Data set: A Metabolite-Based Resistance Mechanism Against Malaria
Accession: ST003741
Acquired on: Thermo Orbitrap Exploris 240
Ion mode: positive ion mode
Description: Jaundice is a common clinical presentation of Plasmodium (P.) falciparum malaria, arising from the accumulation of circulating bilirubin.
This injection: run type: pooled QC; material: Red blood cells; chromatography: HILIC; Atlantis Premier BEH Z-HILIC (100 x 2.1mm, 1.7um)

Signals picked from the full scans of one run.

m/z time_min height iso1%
857.1667 14.08 4.3e4 -
625.1144 14.08 4.2e4 -
323.0656 14.08 3.6e4 -
608.0879 14.09 3.0e5 19
630.0698 14.09 6.3e4 -
75.0933 14.11 3.6e4 -
291.1295 14.14 5.0e4 -
319.1607 14.17 2.0e5 14
462.1937 14.18 4.6e4 -
797.1055 14.22 3.9e4 -
217.1907 14.22 3.7e4 -
194.1172 14.25 3.8e5 -
441.1101 14.25 4.6e4 -
210.1122 14.28 3.7e4 -
204.1339 14.28 3.6e4 -
797.0007 14.31 3.9e4 -
687.0812 14.35 1.1e5 31
718.0105 14.35 5.5e4 27
261.0366 14.38 8.0e4 -
480.2607 14.38 5.5e4 53
462.1935 14.38 3.9e4 -
796.9476 14.38 3.9e4 -
130.1588 14.40 3.8e5 -
278.0631 14.40 4.2e4 -
194.1172 14.41 3.8e5 -
234.1445 14.43 6.8e4 -
225.0155 14.48 3.8e4 -
309.1651 14.49 3.6e5 12
283.0184 14.49 4.0e4 -
331.1469 14.51 3.7e4 -
590.8137 14.52 4.0e4 -
841.3332 14.54 7.2e4 -
245.2332 14.57 5.9e4 -
841.3881 14.58 7.7e4 -
759.3007 14.60 4.1e4 -
891.0590 14.62 3.7e4 -
890.5864 14.62 3.7e4 -
234.1808 14.63 5.6e4 -
714.8084 14.65 4.0e4 -
143.9965 14.68 5.5e4 -
757.2007 14.68 4.4e4 -
342.1389 14.71 3.9e4 -
779.9721 14.75 4.4e4 -
797.0529 14.75 4.1e4 -
427.0945 14.77 5.0e5 13
431.1016 14.77 3.4e5 10
449.0763 14.77 7.4e4 -
453.0835 14.77 4.6e4 -
757.3506 14.78 4.3e4 -
841.5560 14.78 4.0e4 -
194.1172 14.82 3.8e5 -
714.8088 14.85 4.7e4 -
562.3031 14.85 4.5e4 -
74.0969 14.86 1.7e5 -
424.1014 14.88 4.2e4 -
212.0427 14.91 5.4e4 -
841.0550 14.92 4.5e4 -
890.7629 14.94 9.1e4 -
757.3008 14.94 4.8e4 -
841.1659 14.96 8.0e4 -
395.1223 14.97 7.3e4 -
714.5576 14.99 3.8e4 -
843.6115 15.00 3.8e4 -
759.4008 15.03 4.1e4 -
350.0148 15.05 8.5e4 -
843.5548 15.06 4.7e4 -
347.2282 15.13 4.5e4 -
893.2338 15.14 5.1e4 -
890.4685 15.14 4.6e4 -
891.0591 15.16 5.7e4 -
319.0717 15.17 1.1e5 -
890.5281 15.19 4.5e4 -
375.3211 15.20 1.3e5 -
759.3509 15.20 4.8e4 -
757.4010 15.22 4.5e4 -
799.1047 15.22 3.9e4 -
405.0087 15.23 3.5e5 12
623.9785 15.23 3.9e4 -
589.0431 15.25 1.7e5 18
422.0352 15.25 1.5e5 -
173.0781 15.25 5.4e4 -
567.0610 15.25 5.1e4 -
611.0249 15.25 5.1e4 -
273.2532 15.25 5.0e4 -
893.4113 15.25 4.6e4 -
194.1171 15.26 3.5e5 -
797.1063 15.26 1.1e5 -
714.5577 15.26 4.6e4 -
846.1644 15.26 4.6e4 -
843.8331 15.28 4.9e4 -
779.8815 15.30 1.2e5 -
759.4010 15.30 6.5e4 -
293.1891 15.30 5.1e4 -
855.4741 15.30 5.0e4 -
846.7741 15.30 4.5e4 -
890.9997 15.31 4.4e4 -
843.3856 15.33 4.3e4 -
844.1617 15.34 4.1e4 -
842.8876 15.37 4.2e4 -
896.3677 15.37 3.9e4 -
194.1171 15.39 3.4e5 -
800.3122 15.45 3.9e4 -
322.2582 15.45 3.9e4 -
796.8948 15.47 7.9e4 -
757.1511 15.47 5.2e4 -
141.9933 15.48 4.2e4 -
843.9990 15.48 4.1e4 -
796.9477 15.50 1.2e5 -
799.0520 15.50 4.1e4 -
757.3510 15.50 4.0e4 -
892.9967 15.51 5.1e4 -
893.1768 15.51 4.9e4 -
802.2595 15.53 3.7e4 -
846.7726 15.53 3.6e4 -
800.1023 15.54 5.6e4 -
799.6320 15.56 3.8e4 -
858.0697 15.58 4.1e4 -
893.4707 15.59 4.9e4 -
715.0588 15.61 3.7e4 -
321.6997 15.62 2.1e5 30
798.6335 15.65 4.0e4 -
194.1172 15.67 3.6e5 -
68.1290 15.67 7.9e4 -
144.9565 15.68 1.7e5 -
799.3691 15.68 1.3e5 -
487.2124 15.68 1.1e5 -
797.4221 15.68 7.3e4 -
186.9863 15.68 6.9e4 -
759.6017 15.68 4.6e4 -
692.0576 15.70 5.2e4 -
68.1290 15.71 3.0e5 -
841.2781 15.71 2.3e5 -
797.0001 15.71 2.2e5 -
890.8230 15.71 1.7e5 -
757.1000 15.71 9.6e4 -
69.0446 15.71 9.1e4 -
891.2354 15.71 5.9e4 -
842.2210 15.71 3.8e4 -
298.1868 15.73 4.4e5 -
890.7053 15.73 2.4e5 -
893.3537 15.73 1.5e5 -
890.4095 15.73 8.5e4 -
863.0602 15.73 6.6e4 -
799.7351 15.73 5.0e4 -
841.3891 15.75 2.5e5 -
759.3012 15.75 1.8e5 -
68.2405 15.75 1.5e5 -
890.9998 15.75 1.4e5 -
893.1168 15.75 1.3e5 -
890.9415 15.75 1.3e5 -
855.3486 15.75 8.9e4 -
843.4443 15.75 8.1e4 -
845.8630 15.75 7.6e4 -
859.8676 15.75 6.0e4 -
801.5769 15.75 5.9e4 -
759.1013 15.75 5.7e4 -
798.6833 15.75 5.7e4 -
667.0730 15.75 4.7e4 -
250.1773 15.75 4.2e4 -
146.1649 15.76 3.2e5 -
799.4218 15.76 2.3e5 -
841.4447 15.76 2.2e5 -
797.1061 15.76 1.8e5 -
175.1186 15.76 1.4e5 -
210.1095 15.76 1.1e5 -
841.0555 15.76 9.7e4 134
714.9752 15.76 8.8e4 -
855.6003 15.76 8.0e4 -
723.4316 15.76 7.2e4 -
841.9451 15.76 7.0e4 -
368.2192 15.76 6.3e4 -
858.0690 15.76 5.7e4 -
806.6297 15.76 3.9e4 -
857.1675 15.78 3.9e5 -
307.0827 15.78 3.9e5 36
779.8815 15.78 3.5e5 -
843.7784 15.78 2.8e5 -
171.1489 15.78 2.8e5 -
68.2406 15.78 2.4e5 -
797.0528 15.78 2.2e5 -
669.0777 15.78 2.1e5 -
779.9728 15.78 1.9e5 -
799.2116 15.78 1.9e5 -
203.2226 15.78 1.8e5 -
170.1172 15.78 1.7e5 -
714.5581 15.78 1.7e5 85
779.2433 15.78 1.7e5 -
890.5289 15.78 1.7e5 -
843.5559 15.78 1.6e5 92
891.0580 15.78 1.3e5 -
892.9982 15.78 1.3e5 -
757.4016 15.78 1.3e5 -
477.2505 15.78 1.3e5 41
651.1046 15.78 1.2e5 -
632.1313 15.78 1.1e5 65
779.1520 15.78 9.7e4 -
799.1057 15.78 9.5e4 -
122.0809 15.78 8.8e4 -
892.5883 15.78 8.6e4 -
104.0704 15.78 8.4e4 -
